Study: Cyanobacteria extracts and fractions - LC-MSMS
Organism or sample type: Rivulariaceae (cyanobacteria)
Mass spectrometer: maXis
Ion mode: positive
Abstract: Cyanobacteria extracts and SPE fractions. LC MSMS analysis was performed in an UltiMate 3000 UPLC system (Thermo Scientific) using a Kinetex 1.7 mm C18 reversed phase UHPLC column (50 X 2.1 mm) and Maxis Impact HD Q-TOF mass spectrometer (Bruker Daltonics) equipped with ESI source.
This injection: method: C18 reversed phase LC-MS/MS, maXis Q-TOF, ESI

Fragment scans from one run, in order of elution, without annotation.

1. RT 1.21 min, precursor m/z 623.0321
s > 25 %:
623.032	558.015	540.004	477.986
m 5–25 %:
541.007	475.989	457.978	455.982	415.966	413.970	393.963	351.951	331.944	289.932
w ≤ 5 %:
478.982	333.939	290.915	269.921

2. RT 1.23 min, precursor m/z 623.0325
s > 25 %:
623.032	558.015	540.004	477.985
m 5–25 %:
541.006	475.990	457.979	455.983	415.965	413.970	393.963	351.950	331.944	289.929
w ≤ 5 %:
353.947	290.915	287.933

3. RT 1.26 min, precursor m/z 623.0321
s > 25 %:
623.032	540.004	477.984
m 5–25 %:
558.015	541.009	475.990	455.983	415.967	413.971	393.963	351.952	331.943	289.930
w ≤ 5 %:
478.984	457.981	353.944	291.926	269.923

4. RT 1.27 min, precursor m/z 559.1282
s > 25 %:
559.130
m 5–25 %:
377.890	180.911

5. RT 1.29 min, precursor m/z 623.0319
s > 25 %:
623.032	558.016	540.004	477.985
m 5–25 %:
541.007	475.990	457.978	455.983	415.967	413.970	393.963	351.950	331.943	289.931
w ≤ 5 %:
290.914	269.923

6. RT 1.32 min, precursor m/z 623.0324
s > 25 %:
623.032	558.016	540.004	477.985
m 5–25 %:
541.007	475.989	455.982	415.966	413.969	393.963	351.952	331.944	289.931
w ≤ 5 %:
457.978	395.959	353.945	287.934

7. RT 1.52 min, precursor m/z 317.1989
s > 25 %:
198.975	180.962	162.950	84.926
m 5–25 %:
253.182	240.971	177.070	173.108	163.953	161.073	159.094	157.076	145.076	119.057	105.039	102.938
w ≤ 5 %:
258.987	215.131	175.090	135.090	134.951	133.076

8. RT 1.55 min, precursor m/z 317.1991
s > 25 %:
198.976	180.961	162.950	84.925
m 5–25 %:
240.972	177.068	173.077	171.095	161.070	145.077	119.057	107.055	105.037	93.036
w ≤ 5 %:
196.939	183.093	173.109	143.060	135.091	134.953	102.940	95.052

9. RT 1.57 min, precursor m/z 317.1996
s > 25 %:
198.974	180.962	162.950	84.925
m 5–25 %:
240.970	133.074	119.058	107.054	105.039
w ≤ 5 %:
197.108	189.105	177.068	175.125	171.093	170.084	157.082	149.070	147.090	147.057	143.059	131.060	121.073

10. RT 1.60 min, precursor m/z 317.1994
s > 25 %:
198.974	180.963	162.950	84.926
m 5–25 %:
240.972	161.075	147.091	145.076	129.043	105.038	102.939	93.038
w ≤ 5 %:
281.178	253.179	197.114	149.032	143.057	135.054	133.074	121.071	119.056	107.057

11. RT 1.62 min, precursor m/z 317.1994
s > 25 %:
180.961	162.950	84.925
m 5–25 %:
240.972	198.976	173.108	119.057
w ≤ 5 %:
199.089	197.109	196.100	188.945	177.069	175.088	163.956	161.109	161.069	159.090	157.074	147.091	147.053	102.939	93.040

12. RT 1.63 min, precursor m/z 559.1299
s > 25 %:
559.129
m 5–25 %:
433.872	423.212	180.964

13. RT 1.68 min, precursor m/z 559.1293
s > 25 %:
559.130
m 5–25 %:
300.903
w ≤ 5 %:
180.962	158.938

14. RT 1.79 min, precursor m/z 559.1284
s > 25 %:
559.131
m 5–25 %:
220.920	180.962

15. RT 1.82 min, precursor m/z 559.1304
s > 25 %:
559.130
m 5–25 %:
391.177

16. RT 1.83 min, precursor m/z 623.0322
s > 25 %:
623.032	558.015	540.004	477.985
m 5–25 %:
541.006	475.988	457.980	455.983	415.965	413.970	393.962	351.950	331.944	289.930
w ≤ 5 %:
478.987	395.956	373.954	291.926	290.915	287.936	269.922

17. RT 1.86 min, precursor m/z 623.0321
s > 25 %:
623.032	558.015	540.004	477.985
m 5–25 %:
541.008	475.989	457.978	455.984	415.966	413.970	393.962	351.951	331.943	289.931
w ≤ 5 %:
478.983	373.957	353.944	290.913	287.934

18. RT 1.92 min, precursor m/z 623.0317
s > 25 %:
623.031	558.015	540.004	477.985
m 5–25 %:
541.003	475.990	455.983	415.966	413.970	393.963	351.949	331.944
w ≤ 5 %:
457.980

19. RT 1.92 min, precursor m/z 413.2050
s > 25 %:
413.205
m 5–25 %:
381.179
w ≤ 5 %:
383.189	382.181	370.181	369.177	351.166	349.152	341.130	340.143	338.159	337.148	330.913	305.119	301.127	275.934	178.866	177.067	170.935

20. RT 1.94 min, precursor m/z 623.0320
s > 25 %:
623.031	540.003	477.985
m 5–25 %:
558.015	541.006	475.990	457.977	455.983	415.966	413.971	393.963	351.950	331.943
w ≤ 5 %:
289.930

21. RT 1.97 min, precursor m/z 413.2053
s > 25 %:
413.205
m 5–25 %:
381.178	130.972
w ≤ 5 %:
382.183	369.169	349.154	337.147	317.244	316.066	309.880	301.124	300.895	291.097	259.045	255.074	252.911	250.919	224.918	152.923

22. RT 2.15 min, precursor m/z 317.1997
s > 25 %:
198.974	180.962	162.950	84.926
m 5–25 %:
317.196	240.969	188.895	183.097	159.056	147.093	145.076	135.051	133.078	121.074	119.057	107.055	95.052	93.039	91.021
w ≤ 5 %:
175.089	135.089	131.063

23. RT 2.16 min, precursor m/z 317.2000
s > 25 %:
180.962	162.950	84.926
m 5–25 %:
253.176	240.970	217.100	213.147	198.976	185.113	182.086	177.071	173.110	161.073	159.090	149.034	145.074	133.075	121.072	119.054	105.039	102.942	91.021

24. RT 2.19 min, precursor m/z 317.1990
s > 25 %:
180.963	162.950
m 5–25 %:
240.970	198.975	179.084	161.073	145.075	133.075	106.043	102.939	84.925
w ≤ 5 %:
239.126	198.086	197.111	177.069	175.084	157.075	149.069	135.050	107.054	81.035	79.020

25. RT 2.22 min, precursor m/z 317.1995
s > 25 %:
180.962	162.950
m 5–25 %:
240.976	198.975	161.072	159.093	147.055	145.075	133.073	107.054	84.925
w ≤ 5 %:
281.181	223.131	175.054	173.072	171.095	165.939	163.050	134.949	102.937	95.052	79.020

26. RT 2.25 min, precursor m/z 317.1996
s > 25 %:
198.975	180.962	162.950	84.926
m 5–25 %:
229.138	225.150	175.089	171.095	163.953	163.090	161.073	159.090	157.076	147.088	145.073	137.069	133.072	131.059	121.074	107.055	105.040	93.037

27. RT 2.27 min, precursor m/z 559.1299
s > 25 %:
559.129
m 5–25 %:
364.853

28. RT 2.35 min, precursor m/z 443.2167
s > 25 %:
443.215	413.206	383.193	381.179	177.065
m 5–25 %:
414.218	382.175	351.173	349.150	337.156	207.078	162.950	149.021	136.947
w ≤ 5 %:
340.145	172.980

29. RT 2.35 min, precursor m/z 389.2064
s > 25 %:
177.066	148.999
m 5–25 %:
214.969	207.080	178.066	172.974	154.959	136.948
w ≤ 5 %:
266.965	253.127	250.954	248.954	248.886	232.985	230.878	225.025	208.083	193.097	190.984	170.931	156.955	152.921

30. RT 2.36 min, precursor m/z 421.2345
s > 25 %:
207.079	177.066
m 5–25 %:
283.138	253.125	178.068
w ≤ 5 %:
329.180	208.082

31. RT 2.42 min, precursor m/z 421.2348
s > 25 %:
207.079	177.067
m 5–25 %:
331.205	313.196	295.180	283.136	253.124	208.081	178.067	152.922	150.929
w ≤ 5 %:
289.075	256.855	236.949	224.923	193.099	170.933	168.936	155.907	137.893	136.948	84.926

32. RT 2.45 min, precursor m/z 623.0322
s > 25 %:
623.032	558.016	540.004	477.985
m 5–25 %:
541.008	475.989	455.983	415.966	413.970	393.962	351.951	331.943
w ≤ 5 %:
478.981	457.977	373.956	353.945	289.931	287.934

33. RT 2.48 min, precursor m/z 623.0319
s > 25 %:
623.032	558.015	540.004	477.985
m 5–25 %:
541.006	475.990	457.980	455.983	415.965	413.970	393.963	351.950	331.943	289.931
w ≤ 5 %:
373.954	353.946	333.938	291.926	269.923

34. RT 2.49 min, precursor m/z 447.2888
s > 25 %:
447.288
m 5–25 %:
154.960	136.948
w ≤ 5 %:
334.925	331.946	328.892	327.983	320.974	313.191	309.938	295.184	295.072	292.884	250.904	230.888	198.975	191.938	180.963	172.972	162.950	158.938	152.924

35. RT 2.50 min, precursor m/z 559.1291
s > 25 %:
559.127
m 5–25 %:
496.165	419.183	400.838	384.347	180.966

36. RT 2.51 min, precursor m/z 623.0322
s > 25 %:
623.032	558.016	540.004	477.985
m 5–25 %:
541.007	475.990	457.979	455.982	415.967	413.972	393.964	373.956	351.951	331.943	289.930
w ≤ 5 %:
478.984	395.960	353.946	333.939	291.926	290.915	269.923

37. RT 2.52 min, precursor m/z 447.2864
s > 25 %:
447.288
m 5–25 %:
154.962	136.946
w ≤ 5 %:
445.279	417.153	370.890	368.990	361.015	358.875	334.997	331.201	330.961	313.192	297.974	294.885	269.920	266.898	180.962	172.974	162.950	156.955	152.917

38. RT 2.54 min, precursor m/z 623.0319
s > 25 %:
623.032	558.016	540.004	477.986
m 5–25 %:
541.006	475.990	455.983	415.967	413.970	393.963	351.952	331.943	289.930
w ≤ 5 %:
457.978	395.959	353.947

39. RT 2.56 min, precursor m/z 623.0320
s > 25 %:
623.031	558.016	540.004	477.985
m 5–25 %:
541.007	475.990	455.982	415.965	413.971	393.963	351.951	331.943	289.930
w ≤ 5 %:
478.985	457.978	373.956	353.947	333.939	311.934	287.933	269.922

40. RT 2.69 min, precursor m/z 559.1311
s > 25 %:
559.130
m 5–25 %:
398.895	214.900	162.951
w ≤ 5 %:
441.138	300.907

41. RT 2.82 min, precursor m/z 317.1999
s > 25 %:
180.962	162.950
m 5–25 %:
255.194	198.974	177.072	175.090	171.092	159.093	149.070	147.055	134.950	133.074	131.060	119.058	107.053	91.020	84.925	81.037
w ≤ 5 %:
213.144	169.077	163.051	109.071

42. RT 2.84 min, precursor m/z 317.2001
s > 25 %:
198.973	180.963	162.950	84.925
m 5–25 %:
219.119	211.128	201.108	183.093	177.071	173.110	159.091	147.090	147.056	143.059	135.089	133.074	121.035	119.054	109.072	107.055	105.038	95.016

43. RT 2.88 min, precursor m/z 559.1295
s > 25 %:
559.130
m 5–25 %:
424.859	423.177	281.909	270.898

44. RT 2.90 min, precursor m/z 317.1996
s > 25 %:
198.974	180.961	162.950
m 5–25 %:
240.969	223.128	199.093	197.108	177.064	171.094	161.107	161.074	157.077	147.090	145.076	143.060	133.072	119.055	107.055	95.053	93.038	91.022	84.925

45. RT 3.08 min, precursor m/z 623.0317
s > 25 %:
623.032	558.015	540.004	477.984
m 5–25 %:
541.007	475.989	457.980	455.982	415.966	413.971	393.963	351.950	331.943
w ≤ 5 %:
478.981	329.948	289.930	287.933	269.921	125.963

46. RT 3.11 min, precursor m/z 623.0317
s > 25 %:
623.031	540.003	477.985
m 5–25 %:
558.014	541.006	475.990	455.982	415.965	413.970	393.964	331.944	289.930
w ≤ 5 %:
457.980	353.945	351.951	269.923

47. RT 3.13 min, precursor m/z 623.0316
s > 25 %:
623.032	558.016	540.003	477.985
m 5–25 %:
541.009	475.989	455.982	415.965	413.970	393.963	351.950	331.943	289.930
w ≤ 5 %:
457.980	395.960	353.946	329.945	291.926	290.914	287.937	269.922

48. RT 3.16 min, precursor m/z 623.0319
s > 25 %:
623.032	558.015	540.003	477.984
m 5–25 %:
541.007	475.989	457.979	455.982	415.966	413.970	393.963	351.951	331.942
w ≤ 5 %:
478.988	395.960	353.946	290.915	289.931

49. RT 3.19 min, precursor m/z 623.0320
s > 25 %:
623.032	558.015	540.004	477.985
m 5–25 %:
541.005	475.989	457.977	455.982	415.965	413.970	393.963	351.951	331.944	289.931
w ≤ 5 %:
373.955	353.949	291.926	290.914

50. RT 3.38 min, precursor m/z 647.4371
s > 25 %:
263.186	225.095	223.151	207.079	183.115	147.092
m 5–25 %:
224.158	209.134	205.140	191.123	179.122	167.046	161.110	155.081	151.086	145.076	139.050	123.052	121.072	107.056	99.048	97.032

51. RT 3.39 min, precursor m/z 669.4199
s > 25 %:
669.420
m 5–25 %:
667.401	514.343	513.336	500.323	499.321
w ≤ 5 %:
657.748	622.037	607.421	515.339	505.079	501.328	481.305	426.211	425.204	413.213	359.015	341.148	337.155	323.135	151.057	136.946

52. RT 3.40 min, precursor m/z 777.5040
s > 25 %:
531.366	223.151
m 5–25 %:
549.374	513.352	499.331	293.196	267.178	249.171	235.118	227.108	224.152	209.098	189.107	183.117	181.102	163.088	161.110	157.061	155.084	139.085	137.069	97.031

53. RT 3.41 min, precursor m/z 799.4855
s > 25 %:
799.485
m 5–25 %:
499.320
w ≤ 5 %:
797.464	661.430	500.320	424.063	323.139	150.037	117.041

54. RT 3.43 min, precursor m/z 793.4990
s > 25 %:
633.422	249.169	225.095	223.151	183.116	155.082
m 5–25 %:
634.426	615.411	565.373	547.359	515.336	497.322	479.314	337.264	333.196	315.187	251.113	224.153	215.146	205.138	147.091	123.052

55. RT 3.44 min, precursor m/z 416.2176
s > 25 %:
337.158	271.108
m 5–25 %:
381.189	365.192	351.175	338.161	329.155	311.145	290.122	289.118	209.091	187.079	101.028
w ≤ 5 %:
413.214	408.725	339.163	330.154	258.133	253.095	200.086	129.027	96.996

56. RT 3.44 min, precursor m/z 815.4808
s > 25 %:
815.482
m 5–25 %:
813.468	655.406	499.320
w ≤ 5 %:
800.461	799.476	657.408	656.409	594.404	593.394	571.270	501.320	500.326	497.304	355.062	344.965	341.139	339.131	299.052	223.151	101.028	100.969

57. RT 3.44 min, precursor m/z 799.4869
s > 25 %:
799.485
m 5–25 %:
797.472	499.321
w ≤ 5 %:
765.361	644.022	552.824	501.330	500.324	497.302	467.225	409.238	337.226	324.143	323.139	297.159	225.167	223.147	160.102	160.056	134.955	129.028

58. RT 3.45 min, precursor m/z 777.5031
s > 25 %:
249.168	235.116	223.151	209.099	183.116	123.051
m 5–25 %:
531.368	513.356	499.342	481.328	463.316	343.240	299.206	263.183	224.155	215.142	187.126	163.088	157.059	155.083	145.075	101.029

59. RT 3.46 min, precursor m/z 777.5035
s > 25 %:
531.362	499.340	481.328	249.168	223.151	215.145	209.097	183.117	179.083	155.082	129.063	123.053	101.029
m 5–25 %:
513.355	227.109	224.154	213.143	205.141	173.107	163.089	147.091	139.048

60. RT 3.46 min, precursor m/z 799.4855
s > 25 %:
799.485
m 5–25 %:
797.471	499.323
w ≤ 5 %:
797.210	501.329	500.330	500.041	498.309	467.227	408.723	345.060	324.139	323.130	169.064

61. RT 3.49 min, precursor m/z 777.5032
s > 25 %:
531.362	249.166	235.116	224.156	223.151	211.118	209.099	183.117	163.086	123.051
m 5–25 %:
563.390	513.355	481.328	359.250	317.202	299.208	231.156	215.144	179.121	161.109	155.080	139.083

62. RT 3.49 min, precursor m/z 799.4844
s > 25 %:
799.485
m 5–25 %:
797.465	499.322
w ≤ 5 %:
639.399	622.045	501.325	500.327	497.309	468.222	467.222	462.160	411.400	324.138	323.133	237.131

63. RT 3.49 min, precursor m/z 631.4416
s > 25 %:
263.186	223.151	183.116	107.055
m 5–25 %:
227.163	225.163	209.099	207.120	179.120	175.127	165.103	161.108	159.090	155.082	149.111	139.047	135.089	123.052	109.072	99.049	97.033	95.015
